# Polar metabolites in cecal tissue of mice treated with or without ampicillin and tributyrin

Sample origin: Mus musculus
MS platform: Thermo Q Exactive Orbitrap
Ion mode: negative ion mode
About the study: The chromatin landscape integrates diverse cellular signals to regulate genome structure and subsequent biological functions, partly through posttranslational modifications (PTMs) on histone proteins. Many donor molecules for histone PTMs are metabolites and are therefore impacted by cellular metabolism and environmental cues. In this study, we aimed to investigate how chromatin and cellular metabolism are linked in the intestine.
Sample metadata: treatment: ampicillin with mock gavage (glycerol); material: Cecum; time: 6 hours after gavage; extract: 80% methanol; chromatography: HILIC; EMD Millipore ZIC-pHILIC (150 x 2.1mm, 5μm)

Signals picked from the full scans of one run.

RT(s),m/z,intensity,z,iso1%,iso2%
117,465.304,8.6e7,1,30,3
117,463.289,2.8e6,1,26,-
117,477.304,1.8e6,1,35,-
117,653.302,6.0e5,1,41,9
117,791.488,5.6e5,1,51,-
117,815.487,4.4e5,1,43,-
117,697.482,3.8e5,1,58,-
118,353.216,3.7e5,-,-,-
119,749.586,5.5e5,1,60,18
119,507.315,4.6e5,1,29,-
119,509.330,4.5e5,1,36,-
120,106.041,8.8e6,1,5,-
120,91.030,4.7e5,-,-,-
120,120.057,3.7e5,-,-,-
122,687.382,3.8e5,1,45,-
124,279.163,2.1e6,1,15,-
124,72.988,5.7e5,-,-,-
124,165.041,5.2e5,-,-,-
124,697.293,3.6e6,1,36,9
124,637.361,1.9e6,1,41,-
124,665.356,1.6e6,1,40,13
124,651.376,1.6e6,1,39,-
124,623.345,1.4e6,1,40,-
124,591.340,1.3e6,1,39,-
124,531.303,1.1e6,1,36,-
124,577.324,1.0e6,1,31,-
124,665.392,7.3e5,1,42,-
124,605.355,7.0e5,1,28,-
124,609.329,6.8e5,-,-,-
124,651.340,5.0e5,1,46,-
124,689.537,4.8e5,1,48,14
124,563.308,4.6e5,-,-,-
124,796.480,3.5e5,1,44,-
125,265.148,5.4e7,1,13,4
125,293.179,1.1e6,1,17,-
125,279.127,8.9e5,-,-,-
125,309.174,5.6e5,1,22,-
125,332.174,3.6e5,2,44,-
126,681.297,9.7e6,1,38,9
126,655.422,2.4e6,1,43,8
126,640.400,1.3e6,1,40,-
126,459.327,5.7e5,1,36,-
126,481.299,4.8e5,1,30,25
126,441.253,3.9e5,1,21,66
126,529.463,3.7e5,1,44,-
127,311.169,5.3e7,1,20,4
127,325.184,4.6e7,1,19,4
127,297.153,3.3e7,1,17,4
127,339.200,1.4e7,1,23,4
127,307.158,4.3e6,1,15,25
127,293.143,3.5e6,1,13,24
127,283.137,2.0e6,1,13,-
127,275.169,1.6e6,1,16,-
127,323.169,1.2e6,1,18,-
127,321.174,8.4e5,1,14,-
127,335.190,6.1e5,-,-,-
127,183.012,5.9e5,-,-,-
127,303.200,5.5e5,1,12,-
127,79.957,4.5e5,-,-,-
127,337.184,3.6e5,-,-,-
127,347.023,3.4e5,-,-,-
127,686.421,2.3e6,1,44,11
127,672.406,1.3e6,1,36,10
127,794.507,8.1e5,1,73,-
127,714.454,7.4e5,1,56,-
127,490.357,6.0e5,1,31,-
129,283.264,6.2e7,1,19,2
129,403.306,3.0e7,1,24,4
129,327.233,2.9e6,1,25,-
129,420.250,2.4e6,1,23,4
129,269.122,2.3e6,1,16,-
129,72.989,1.0e6,-,-,-
129,281.143,8.6e5,-,-,-
129,329.249,6.4e5,1,25,-
129,209.085,4.9e5,-,-,-
129,281.122,4.6e5,-,-,-
129,362.237,4.2e5,-,-,-
129,89.025,3.7e5,-,-,-
129,641.573,5.5e6,1,44,11
129,745.503,4.2e6,-,-,-
129,687.579,4.0e6,1,45,14
129,700.437,2.1e6,1,42,13
129,715.610,2.0e6,1,52,15
129,769.503,1.2e6,-,-,-
129,658.517,9.2e5,1,45,-
129,639.557,8.3e5,1,45,-
129,797.534,7.5e5,-,-,-
129,461.268,7.3e5,-,-,-
129,477.343,5.8e5,1,38,-
129,457.226,5.4e5,-,-,-
129,556.268,4.8e5,-,-,-
129,719.488,4.7e5,-,-,-
131,281.248,5.5e6,1,23,-
131,303.233,4.4e6,1,20,3
131,255.106,1.4e6,1,14,-
131,116.929,1.2e6,-,-,-
131,329.270,9.3e5,1,24,35
131,269.248,7.0e5,1,17,-
131,305.249,5.8e5,-,-,-
131,271.228,4.4e5,-,-,-
131,419.302,3.5e5,1,34,-
131,251.096,3.3e5,-,-,-
131,747.518,4.1e7,-,-,-
131,613.541,1.2e7,1,43,9
131,659.547,3.2e6,1,39,12
131,605.406,3.1e6,1,35,8
131,771.518,2.9e6,-,-,-
131,761.533,1.3e6,1,50,20
131,611.526,1.3e6,1,39,-
131,868.571,9.3e5,1,36,-
131,447.333,7.6e5,1,39,-
131,609.510,7.3e5,1,36,-
131,798.543,7.0e5,1,55,-
131,866.555,5.4e5,1,59,-
131,542.289,5.1e5,-,-,-
131,534.284,4.8e5,1,44,-
131,601.411,4.7e5,1,36,-
131,733.503,4.4e5,-,-,-
131,519.281,3.3e5,-,-,-
131,627.153,3.3e5,-,-,-
131,547.312,3.2e5,-,-,-
132,255.233,9.5e7,1,18,1
132,375.275,5.2e7,1,22,3
132,279.233,5.0e6,1,18,-
132,374.245,2.7e6,-,-,-
132,236.096,1.5e6,1,7,-
132,61.988,1.4e6,-,-,-
132,297.243,1.0e6,1,18,-
132,393.278,1.0e6,1,24,27
132,347.244,7.8e5,1,26,-
132,365.246,7.7e5,1,16,41
132,390.286,4.2e5,1,30,-
132,417.286,4.0e5,-,-,-
133,748.527,5.5e7,1,44,-
133,772.529,1.5e7,1,65,-
133,774.544,1.5e7,1,54,-
133,585.510,9.1e6,1,42,9
133,776.559,7.9e6,1,41,-
133,459.203,5.3e6,1,26,-
133,695.565,4.4e6,1,47,12
133,667.533,3.5e6,1,50,9
133,792.554,3.4e6,1,39,-
133,770.512,2.9e6,-,-,-
133,723.595,2.1e6,1,51,11
133,842.555,1.8e6,1,51,-
133,528.273,1.5e6,1,28,-
133,449.312,1.4e6,1,27,-
133,506.289,1.2e6,1,24,-
133,694.567,1.2e6,-,-,-
133,630.485,1.1e6,1,54,-
133,870.588,1.1e6,1,40,20
133,760.528,9.3e5,-,-,-
133,671.466,7.2e5,1,49,-
133,666.536,7.0e5,-,-,-
133,637.542,4.7e5,1,44,-
133,552.273,4.5e5,-,-,-
133,848.599,4.4e5,-,-,-
133,732.497,4.1e5,-,-,-
133,838.597,4.1e5,-,-,-
133,492.310,3.8e5,-,-,-
133,801.561,3.7e5,-,-,-
133,504.273,3.3e5,-,-,-
133,538.352,3.2e5,-,-,-
134,253.217,1.2e6,1,14,-
134,301.238,9.5e5,1,22,-
134,239.060,9.4e5,-,-,-
134,128.010,5.5e5,-,-,-
134,299.259,3.8e5,-,-,-
134,722.513,4.6e7,1,45,26
134,746.513,3.6e7,-,-,-
134,750.544,3.1e7,1,44,17
134,766.539,2.3e7,1,49,16
134,764.524,1.5e7,1,46,-
134,720.498,1.2e7,1,46,-
134,742.539,1.1e7,1,46,30
134,762.508,1.0e7,1,49,-
134,726.545,9.2e6,1,42,24
134,790.539,8.1e6,1,49,-
134,738.508,8.1e6,1,47,-
134,740.524,7.3e6,1,43,-
134,788.523,5.6e6,1,56,-
134,698.513,4.8e6,1,37,-
134,778.576,3.6e6,1,42,22
134,854.591,3.3e6,1,52,-
134,447.134,2.6e6,1,19,-
134,736.492,2.1e6,1,49,-
134,736.528,1.9e6,1,40,-
134,744.500,1.5e6,-,-,-
134,794.570,1.5e6,1,48,18
134,786.508,1.0e6,1,52,-
134,708.498,9.8e5,1,31,30
134,734.513,8.8e5,1,51,-
134,760.492,7.8e5,1,50,-
134,694.482,7.2e5,-,-,-
134,810.565,5.5e5,1,42,-
134,510.320,5.4e5,1,34,-
134,718.482,4.7e5,-,-,-
136,241.217,5.3e5,-,-,-
136,170.021,3.6e5,-,-,-
136,700.529,9.2e6,1,37,12
136,826.560,6.0e6,1,53,-
136,714.509,3.8e6,1,42,-
136,716.524,2.7e6,1,36,8
136,852.576,2.3e6,1,55,-
136,850.561,1.7e6,1,54,-
136,672.498,9.5e5,1,26,-
136,449.151,5.1e5,-,-,-
136,712.529,4.4e5,1,33,-
136,696.497,4.3e5,-,-,-
136,688.492,3.7e5,-,-,-
136,557.478,3.5e5,1,32,-
138,106.041,8.7e6,-,-,-
138,227.202,2.0e6,1,16,-
138,107.036,1.5e6,-,-,-
138,65.014,9.9e5,-,-,-
138,145.052,8.8e5,-,-,-
138,110.036,8.4e5,-,-,-
138,91.030,6.1e5,-,-,-
138,92.026,5.9e5,-,-,-
138,68.014,4.8e5,-,-,-
138,132.057,4.3e5,-,-,-
138,121.052,4.2e5,-,-,-
138,65.998,4.1e5,-,-,-
138,82.030,3.2e5,-,-,-
138,830.592,5.8e6,1,52,28
138,828.576,4.5e6,1,49,-
138,844.571,1.4e6,1,48,-
138,846.586,1.4e6,1,57,-
138,824.545,1.4e6,1,55,-
138,712.493,6.3e5,1,46,-
138,697.479,4.5e5,-,-,-
138,812.580,4.3e5,1,44,-
139,269.212,3.7e5,1,23,-
139,223.028,3.2e5,-,-,-
140,802.560,1.4e7,1,46,-
140,804.575,9.6e6,1,47,14
140,818.555,3.9e6,1,47,-
140,820.570,2.5e6,1,49,-
140,555.273,2.3e6,1,30,-
140,816.541,4.5e5,-,-,-
141,301.217,1.6e6,-,-,-
141,60.009,1.2e6,-,-,-
141,295.228,1.0e6,1,21,-
141,299.201,9.3e5,1,21,-
141,193.090,5.4e5,-,-,-
142,800.546,1.5e6,1,44,-
142,509.288,6.2e5,1,31,-
142,816.576,3.2e5,-,-,-
143,507.273,5.3e5,-,-,-
143,788.580,4.5e5,1,51,-
145,199.170,8.9e5,1,13,-
145,311.223,3.5e5,1,21,-
145,869.556,3.9e5,-,-,-
147,483.273,6.2e5,1,23,-
147,871.533,3.4e5,1,53,-
147,822.577,3.2e5,-,-,-
149,857.519,7.0e6,1,52,-
149,859.533,4.2e6,1,44,-
149,855.503,1.6e6,1,47,-
150,171.139,2.5e6,1,10,-
151,861.550,5.5e6,1,48,24
151,838.560,1.2e6,1,50,-
152,834.527,7.2e6,1,78,-
152,833.519,7.2e6,-,-,-
152,810.529,4.6e6,1,49,-
152,808.512,5.9e5,-,-,-
152,831.504,5.4e5,1,73,-
152,847.534,3.4e5,-,-,-
154,83.025,1.9e6,1,3,-
154,65.014,3.6e5,-,-,-
154,786.530,3.9e6,1,47,-
154,807.503,5.5e5,-,-,-
154,784.514,4.0e5,1,47,-
156,106.041,8.2e6,1,5,-
156,110.036,4.9e5,-,-,-
156,132.057,4.4e5,1,8,9
156,145.052,3.9e5,1,8,-
156,91.030,3.7e5,-,-,-
156,120.057,3.6e5,-,-,-
156,92.026,3.3e5,-,-,-
156,788.545,6.7e6,1,46,13
158,760.514,8.2e5,1,40,-
159,157.123,3.6e6,1,9,-
163,151.040,5.4e5,1,9,-
163,747.566,4.4e6,1,45,12
163,763.561,1.9e6,1,41,18
163,616.471,4.0e5,1,39,8
165,270.117,4.5e5,1,15,-
166,187.098,3.4e5,1,8,-
167,528.273,6.5e5,1,24,-
167,506.289,4.4e5,1,25,-
168,143.108,4.4e6,1,9,-
168,351.218,3.7e5,1,26,-
169,579.390,1.6e6,1,39,-
170,164.021,5.3e5,-,-,-
170,121.030,5.1e5,1,9,-
170,258.117,4.0e5,1,23,-
170,329.190,3.4e5,-,-,-
170,568.362,2.6e7,1,29,6
170,584.357,7.5e6,1,29,6
170,566.347,5.9e6,1,29,-
170,564.331,5.7e6,1,31,-
170,524.278,5.4e6,1,30,-
170,580.326,2.0e6,1,31,-
170,582.341,1.7e6,1,31,-
170,588.331,1.3e6,1,38,-
170,528.310,1.2e6,1,30,-
170,554.346,1.0e6,1,32,-
170,508.340,8.8e5,1,29,-
170,498.289,5.0e5,1,28,-
170,512.269,4.2e5,1,35,-
170,604.326,4.2e5,1,30,-
170,590.348,4.2e5,1,39,-
170,612.331,3.9e5,1,53,-
170,586.316,3.6e5,-,-,-
172,115.076,1.4e7,1,6,-
172,248.080,8.6e6,2,26,-
172,237.124,2.8e6,1,12,4
172,348.102,2.1e6,1,17,5
172,242.176,2.1e6,1,12,-
172,241.072,1.5e6,2,25,-
172,129.092,1.4e6,-,-,-
172,112.986,1.4e6,-,-,-
172,129.056,1.0e6,-,-,-
172,255.088,9.4e5,2,23,-
172,188.039,9.3e5,1,7,-
172,145.087,7.0e5,-,-,-
172,269.045,6.8e5,1,12,-
172,249.078,6.1e5,2,33,-
172,202.108,5.9e5,1,12,-
172,171.103,5.4e5,-,-,-
172,207.060,5.2e5,-,-,-
172,154.087,4.6e5,-,-,-
172,225.017,4.6e5,-,-,-
172,138.020,4.5e5,-,-,-
172,436.283,4.0e5,1,15,-
172,216.070,3.9e5,1,13,-
172,215.093,3.8e5,-,-,-
172,182.046,3.5e5,-,-,-
172,375.184,3.2e5,1,18,-
172,207.012,3.2e5,-,-,-
172,540.331,4.3e7,1,28,5
172,500.278,1.5e7,1,26,-
172,556.326,1.4e7,1,28,5
172,478.294,1.1e7,1,24,-
172,480.310,1.0e7,1,27,4
172,514.284,6.8e6,1,29,3
172,452.278,5.5e6,1,28,3
172,464.315,4.6e6,1,31,-
172,599.321,3.7e6,1,28,11
172,595.289,3.6e6,1,34,-
172,476.278,3.3e6,1,25,-
172,498.263,3.2e6,1,28,-
172,597.305,2.8e6,1,26,-
172,619.289,2.6e6,1,40,-
172,462.299,2.0e6,1,28,-
172,497.167,2.0e6,1,27,7
172,571.289,1.5e6,1,27,5
172,522.284,1.2e6,1,22,-
172,538.315,9.1e5,1,30,-
172,492.346,8.8e5,1,26,-
172,621.305,8.8e5,1,41,15
172,450.263,7.7e5,1,26,-
172,466.331,7.3e5,1,25,15
172,494.325,7.2e5,1,24,-
172,795.454,7.0e5,1,47,15
172,643.289,6.9e5,1,33,-
172,617.274,6.4e5,1,33,-
172,552.311,5.8e5,-,-,-
172,554.284,5.7e5,1,27,-
172,544.306,5.6e5,1,28,-
172,438.300,5.4e5,1,41,-
172,631.386,5.4e5,-,-,-
172,517.229,5.3e5,1,19,-
172,502.294,5.2e5,1,33,-
172,512.299,4.6e5,1,29,-
172,526.351,4.5e5,1,29,-
172,554.309,4.2e5,-,-,-
172,570.342,4.1e5,1,35,41
172,483.152,4.1e5,-,-,-
172,463.283,4.0e5,-,-,-
172,526.315,3.9e5,1,41,-
172,554.327,3.9e5,1,34,-
172,765.444,3.9e5,1,56,-
172,466.294,3.9e5,1,24,-
172,506.325,3.8e5,1,45,-
172,504.310,3.6e5,1,30,-
172,530.279,3.4e5,-,-,-
172,553.308,3.3e5,-,-,-
174,149.001,9.5e5,-,-,-
174,253.051,3.9e5,1,20,-
174,524.299,2.8e6,1,26,64
181,116.929,3.7e5,-,-,-
192,102.056,3.3e5,-,-,-
197,75.009,1.5e7,1,2,1
205,109.041,6.7e5,-,-,-
205,110.036,4.0e5,-,-,-
210,165.078,6.9e5,-,-,-
220,349.002,5.2e6,1,16,5
234,98.949,3.6e6,-,-,-
